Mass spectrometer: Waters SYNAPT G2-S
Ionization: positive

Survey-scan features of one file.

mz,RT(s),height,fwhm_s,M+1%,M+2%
145.035,334,1.9e2,3,-,-
191.140,334,1.4e2,1,-,-
624.634,334,1.9e2,3,-,-
210.931,334,1.4e2,3,-,-
409.964,334,1.0e2,4,-,-
187.922,334,2.0e2,9,-,-
429.232,334,1.3e2,2,-,-
191.939,335,4.7e2,13,-,-
193.927,335,3.5e2,8,-,-
247.889,335,2.9e2,10,-,-
246.861,335,2.2e2,9,-,-
195.120,335,1.3e2,5,-,-
185.919,335,1.1e2,3,-,-
236.937,335,5.3e2,4,-,-
159.098,335,2.6e2,2,-,-
616.645,335,3.5e2,3,-,-
624.624,335,3.0e2,1,-,-
359.098,335,1.7e2,2,-,-
156.889,335,1.4e2,1,-,-
140.960,335,1.4e2,2,-,-
116.975,336,2.8e2,3,-,-
110.961,336,1.5e2,3,-,-
273.894,336,1.4e2,6,-,-
172.975,336,9.5e1,2,-,-
114.091,336,3.1e2,5,-,-
138.971,336,1.9e2,2,-,-
309.935,336,1.5e2,14,-,-
229.103,336,1.4e2,2,-,-
103.955,336,1.3e2,8,-,-
290.857,336,1.3e2,8,-,-
648.265,336,1.1e2,2,-,-
125.107,336,7.6e1,2,-,-
138.963,336,4.3e2,2,-,-
152.056,336,2.9e2,3,-,-
192.936,336,1.9e2,2,-,-
371.037,336,1.8e2,2,-,-
124.955,336,1.6e2,6,-,-
149.906,336,1.5e2,4,-,-
174.126,336,1.3e2,3,-,-
199.147,336,1.4e2,3,-,-
175.918,336,1.3e2,5,-,-
136.930,337,4.7e2,8,-,-
624.129,337,2.1e2,6,-,-
258.884,337,3.7e2,7,-,-
158.961,337,5.3e2,2,-,-
261.130,337,3.8e2,5,-,-
151.922,337,1.7e2,8,-,-
363.554,337,9.4e1,5,-,-
130.006,338,2.6e2,5,-,-
225.108,338,1.9e2,6,-,-
169.904,338,1.6e2,9,-,-
92.965,338,1.1e2,6,-,-
223.903,338,1.9e2,11,-,-
97.960,338,1.4e2,4,-,-
195.930,338,1.2e2,3,-,-
136.110,338,9.8e1,7,-,-
122.059,338,9.4e1,6,-,-
268.909,338,3.8e2,11,-,-
241.883,338,3.3e2,9,-,-
125.985,338,3.1e2,7,-,-
192.940,338,2.3e2,7,-,-
359.103,338,2.2e2,4,-,-
161.012,338,1.1e2,3,-,-
318.956,338,9.4e1,5,-,-
156.888,340,1.2e2,5,-,-
321.128,341,1.5e2,3,-,-
189.934,341,7.5e1,5,-,-
305.153,341,3.3e2,7,-,-
111.090,341,1.6e2,4,-,-
347.817,341,1.0e2,4,-,-
230.888,341,3.7e2,5,-,-
117.959,341,2.2e2,7,-,-
114.971,342,2.4e2,5,-,-
306.455,342,1.7e2,4,-,-
131.949,342,1.3e2,2,-,-
209.978,342,1.0e2,5,-,-
173.078,342,4.4e2,2,-,-
597.663,342,8.9e1,4,-,-
624.122,342,3.2e2,4,-,-
135.991,342,2.5e2,2,-,-
100.931,342,2.2e2,7,-,-
181.984,342,2.0e2,17,-,-
234.858,342,2.0e2,2,-,-
341.090,342,1.5e2,6,-,-
177.955,342,1.4e2,2,-,-
115.963,343,4.5e2,2,-,-
138.963,343,2.5e2,6,-,-
597.674,343,1.7e2,6,-,-
275.889,343,1.6e2,7,-,-
177.124,343,1.4e2,6,-,-
344.579,343,4.7e2,2,-,-
191.936,343,3.8e2,4,-,-
359.099,343,3.0e2,3,-,-
112.051,343,2.6e2,4,-,-
166.957,343,2.0e2,4,-,-
395.674,343,3.4e2,3,28,-
305.156,343,3.3e2,7,-,-
363.549,343,1.6e2,7,-,-
192.930,343,1.5e2,4,-,-
200.142,343,1.2e2,3,-,-
145.952,343,9.3e1,2,-,-
526.948,343,7.5e1,3,-,-
184.883,343,3.8e2,5,-,-
210.933,343,1.6e2,3,-,-
688.158,343,1.5e2,4,-,-
209.927,343,1.3e2,2,-,-
790.344,343,1.3e2,5,-,-
225.109,344,2.1e2,2,-,-
136.920,344,1.3e2,3,-,-
168.953,344,1.2e2,5,-,-
97.961,345,2.1e2,4,-,-
215.089,345,1.5e2,8,-,-
131.928,345,2.5e2,4,-,-
156.961,346,4.2e2,11,-,-
217.857,346,3.3e2,4,-,-
283.171,346,3.1e2,10,-,-
144.079,346,2.1e2,6,-,-
114.964,346,2.0e2,4,-,-
161.010,346,1.9e2,7,-,-
150.912,346,1.8e2,5,-,-
131.950,346,1.3e2,3,-,-
92.966,346,1.1e2,4,-,-
130.064,346,7.5e1,3,-,-
102.012,346,4.5e2,18,-,-
175.917,346,9.7e1,5,-,-
275.885,346,2.5e2,6,-,-
124.955,346,2.3e2,4,-,-
140.067,346,2.2e2,4,-,-
273.894,346,1.8e2,5,-,-
262.852,346,1.7e2,5,-,-
186.955,346,1.6e2,7,-,-
209.979,346,1.3e2,5,-,-
149.023,347,1.4e2,5,-,-
191.140,347,1.3e2,5,-,-
347.811,347,1.2e2,3,-,-
167.915,347,5.2e2,5,-,-
268.908,347,4.3e2,6,-,-
215.122,347,2.4e2,2,-,-
239.148,347,2.2e2,3,-,-
187.924,347,2.0e2,6,-,-
301.072,347,2.0e2,12,-,-
158.002,347,1.6e2,7,-,-
790.331,347,1.5e2,4,-,-
231.117,348,5.8e2,3,-,-
218.926,348,4.3e2,4,-,-
118.085,348,2.0e2,3,-,-
115.966,348,1.2e2,2,-,-
113.940,348,7.6e1,3,-,-
151.921,348,4.0e2,1,-,-
305.956,348,3.3e2,2,-,-
98.969,348,2.0e2,4,-,-
133.084,348,1.2e2,7,-,-
261.124,348,5.2e2,3,-,-
169.904,348,1.9e2,4,-,-
149.906,348,1.8e2,9,-,-
234.860,348,1.7e2,2,-,-
429.235,348,1.5e2,8,-,-
187.125,348,1.4e2,3,-,-
98.983,348,1.5e2,9,-,-
689.152,348,1.2e2,2,-,-
279.863,349,1.8e2,7,-,-
183.110,349,1.6e2,2,-,-
295.831,349,1.4e2,5,-,-
280.098,349,3.8e2,3,-,-
236.938,349,3.8e2,5,-,-
191.939,349,5.0e2,16,-,-
225.106,349,2.0e2,6,-,-
790.341,349,1.8e2,2,32,-
526.949,349,1.1e2,4,-,-
305.157,350,3.0e2,3,-,-
261.128,350,2.0e2,11,-,-
143.957,350,1.8e2,16,-,-
135.992,350,1.2e2,3,-,-
138.962,350,2.9e2,11,-,-
219.895,350,2.5e2,5,-,-
307.857,350,2.4e2,11,-,-
137.961,350,2.2e2,5,-,-
301.116,350,1.3e2,4,-,-
138.055,350,1.3e2,5,-,-
182.187,350,7.5e1,5,-,-
114.091,351,2.6e2,6,-,-
142.961,351,9.5e1,4,-,-
319.952,351,4.4e2,5,-,-
344.577,351,3.2e2,5,-,-
230.889,351,3.0e2,4,-,-
625.137,351,2.3e2,5,-,-
117.958,351,2.1e2,8,-,-
269.873,351,9.9e1,4,-,-
100.932,351,2.3e2,3,-,-
305.951,351,1.2e2,5,-,-
82.013,351,8.0e1,4,-,-
241.882,353,5.4e2,4,-,-
152.056,353,3.0e2,6,-,-
156.890,353,1.9e2,7,-,-
103.955,353,1.9e2,6,-,-
138.972,353,1.5e2,19,-,-
168.951,353,1.5e2,5,-,-
184.923,353,1.2e2,4,-,-
196.910,353,1.1e2,5,-,-
243.113,353,8.8e1,5,-,-
193.931,353,2.8e2,4,-,-
309.933,353,1.2e2,7,-,-
161.095,354,1.5e2,4,-,-
688.144,354,3.4e2,1,-,-
218.928,354,3.1e2,3,-,-
242.885,354,1.6e2,6,-,-
213.922,354,1.3e2,3,-,-
363.551,355,2.0e2,5,-,-
305.152,355,1.7e2,11,-,-
131.950,355,1.4e2,4,-,-
181.983,355,1.4e2,3,-,-
305.953,355,3.1e2,3,-,-
188.937,355,2.7e2,3,-,-
217.859,355,3.7e2,2,-,-
262.857,355,2.0e2,5,-,-
192.937,355,1.9e2,8,-,-
229.104,355,1.6e2,7,-,-
210.931,355,1.5e2,3,-,-
395.668,355,1.2e2,3,-,-
138.988,355,1.2e2,4,-,-
145.929,356,3.5e2,4,-,-
166.957,356,2.2e2,10,-,-
261.121,356,1.5e2,3,-,-
197.127,356,1.4e2,3,-,-
140.068,356,1.3e2,4,-,-
182.960,357,3.9e2,3,-,-
200.144,357,1.4e2,9,-,-
183.111,357,3.2e2,9,-,-
214.915,357,2.5e2,3,-,-
225.910,357,9.6e1,3,-,-
186.923,357,9.3e1,3,-,-
217.101,357,4.0e2,9,-,-
128.969,357,2.2e2,22,-,-
250.896,357,1.7e2,2,-,-
150.126,357,1.7e2,5,-,-
213.890,357,1.5e2,4,-,-
114.971,358,3.2e2,16,-,-
371.032,358,2.3e2,3,-,-
279.863,358,1.9e2,3,-,-
327.202,358,1.6e2,4,-,-
98.974,358,1.2e2,5,-,-
201.108,358,1.5e2,4,-,-
145.033,359,1.7e2,6,-,-
341.091,359,1.6e2,5,-,-
193.928,359,4.4e2,15,-,-
140.962,359,2.6e2,3,-,-
230.889,360,4.1e2,2,-,-
158.098,360,2.7e2,2,-,-
124.955,360,2.4e2,10,-,-
179.988,360,1.7e2,3,-,-
214.918,360,2.6e2,3,-,-
305.954,360,2.1e2,3,-,-
145.930,360,2.1e2,3,-,-
130.007,360,1.6e2,5,-,-
121.970,360,1.3e2,2,-,-
55.934,360,1.2e2,2,-,-
170.095,360,1.1e2,3,-,-
218.928,360,3.1e2,5,-,-
144.080,360,2.0e2,2,-,-
152.055,360,1.9e2,3,-,-
597.671,360,1.9e2,1,112,-
186.953,360,1.6e2,3,-,-
625.128,360,1.4e2,3,-,-
193.914,360,8.2e1,3,-,-
124.963,360,7.9e1,3,-,-
102.013,361,4.2e2,9,-,-
261.124,361,2.7e2,6,-,-
347.813,361,2.2e2,2,-,-
223.905,361,1.7e2,4,-,-
133.085,361,1.2e2,5,-,-
98.984,361,9.5e1,9,-,-
112.050,361,1.9e2,10,-,-
171.148,362,2.4e2,9,-,-
161.095,362,2.4e2,5,-,-
102.954,362,1.0e2,6,-,-
177.956,362,1.0e2,8,-,-
100.932,362,1.0e2,7,-,-
131.930,362,9.9e1,7,-,-
156.961,363,2.8e2,8,-,-
103.955,363,1.1e2,6,-,-
344.579,363,2.3e2,4,-,-
92.966,363,1.4e2,3,-,-
138.988,363,1.3e2,5,-,-
95.973,364,2.4e2,5,-,-
156.041,364,3.2e2,9,-,-
159.057,364,1.8e2,7,-,-
688.147,366,3.7e2,8,-,-
258.886,366,3.0e2,6,-,-
371.038,366,2.1e2,7,-,-
247.890,366,2.1e2,9,-,-
242.887,366,1.3e2,4,-,-
187.923,366,1.2e2,5,-,-
327.198,366,3.8e2,3,-,-
152.055,366,2.2e2,9,-,-
217.857,366,1.8e2,7,-,-
301.071,366,1.6e2,8,-,-
305.155,366,1.5e2,7,-,-
624.126,366,5.0e2,5,-,-
328.202,366,1.6e2,5,-,-
193.906,366,1.5e2,5,-,-
161.011,366,1.2e2,8,-,-
275.886,367,2.2e2,5,-,-
156.888,367,2.0e2,7,-,-
219.056,367,1.8e2,6,-,-
97.028,367,1.5e2,2,-,-
191.935,367,4.9e2,3,-,-
392.808,367,1.7e2,4,-,-
214.915,368,3.8e2,30,-,-
341.090,368,3.2e2,3,-,-
219.895,368,1.6e2,11,-,-
197.128,368,2.1e2,4,-,-
139.962,368,1.5e2,6,-,-
187.126,368,1.3e2,5,-,-
144.080,368,1.3e2,7,-,-
327.195,369,2.9e2,4,-,-
290.432,369,1.4e2,5,-,-
158.097,369,4.5e2,3,-,-
218.925,369,4.0e2,4,-,-
191.930,369,1.6e2,4,-,-
133.085,369,1.6e2,3,-,-
344.582,369,1.2e2,5,-,-
625.633,369,9.8e1,3,-,-
95.972,369,8.1e1,3,-,-
363.551,370,1.9e2,7,-,-
349.176,370,1.6e2,4,-,-
245.133,370,1.6e2,3,-,-
597.668,370,1.2e2,4,-,-
229.104,370,1.0e2,5,-,-
191.938,370,5.7e2,20,-,-
231.118,370,4.6e2,18,-,-
230.887,371,3.8e2,15,-,-
196.911,371,1.9e2,12,-,-
365.157,371,1.9e2,5,-,-
371.537,371,1.4e2,4,-,-
124.956,371,1.3e2,10,-,-
109.968,371,1.2e2,9,-,-
197.911,371,1.2e2,5,-,-
131.967,371,1.1e2,16,-,-
149.905,371,9.8e1,7,-,-
305.951,371,3.4e2,3,-,-
348.070,371,3.1e2,3,-,-
174.184,371,2.9e2,15,-,-
317.047,371,1.8e2,4,-,-
225.911,371,1.4e2,4,-,-
201.109,371,1.1e2,4,-,-
166.957,372,1.9e2,6,-,-
171.099,372,1.8e2,3,-,-
92.966,372,1.4e2,3,-,-
170.094,372,1.3e2,7,-,-
138.962,372,3.1e2,3,-,-
143.959,372,2.3e2,4,-,-
344.578,372,2.0e2,3,-,-
98.984,372,1.7e2,6,-,-
165.910,372,1.7e2,4,-,-
197.900,372,1.5e2,5,-,-
241.880,373,3.6e2,12,-,-
258.883,373,3.1e2,7,-,-
145.033,373,3.0e2,4,-,-
246.860,373,2.0e2,15,-,-
158.094,374,3.6e2,10,-,-
104.009,374,2.5e2,4,-,-
261.127,374,2.4e2,27,-,-
192.940,374,1.8e2,11,-,-
263.862,374,1.5e2,4,-,-
188.935,374,1.3e2,10,-,-
97.961,374,3.1e2,3,-,-
103.955,374,2.2e2,12,-,-
161.095,374,2.1e2,8,-,-
290.855,374,2.0e2,5,-,-
100.932,374,1.3e2,2,-,-
171.098,374,2.7e2,13,-,-
245.136,374,1.8e2,10,-,-
197.126,374,1.7e2,4,-,-
169.905,374,1.6e2,4,-,-
348.067,375,4.4e2,18,-,-
688.157,375,2.2e2,8,-,-
275.886,375,1.6e2,7,-,-
213.884,375,1.4e2,4,-,-
135.991,375,9.3e1,7,-,-
114.971,376,2.4e2,14,-,-
117.959,376,2.1e2,10,-,-
219.052,376,2.0e2,13,-,-
179.989,376,1.6e2,14,-,-
131.929,376,1.5e2,9,-,-
234.859,376,1.1e2,3,-,-
98.972,376,1.1e2,5,-,-
156.887,376,9.8e1,7,-,-
116.976,376,3.1e2,30,-,-
110.959,376,2.8e2,6,-,-
341.090,377,3.0e2,24,-,-
219.895,377,2.4e2,13,-,-
138.970,377,1.8e2,8,-,-
218.926,378,4.4e2,13,-,-
214.112,378,3.4e2,9,-,-
125.985,378,3.4e2,6,-,-
128.971,378,1.2e2,6,-,-
197.911,378,8.2e1,6,-,-
173.078,380,5.3e2,13,-,-
177.125,380,1.8e2,13,-,-
186.954,380,1.6e2,14,-,-
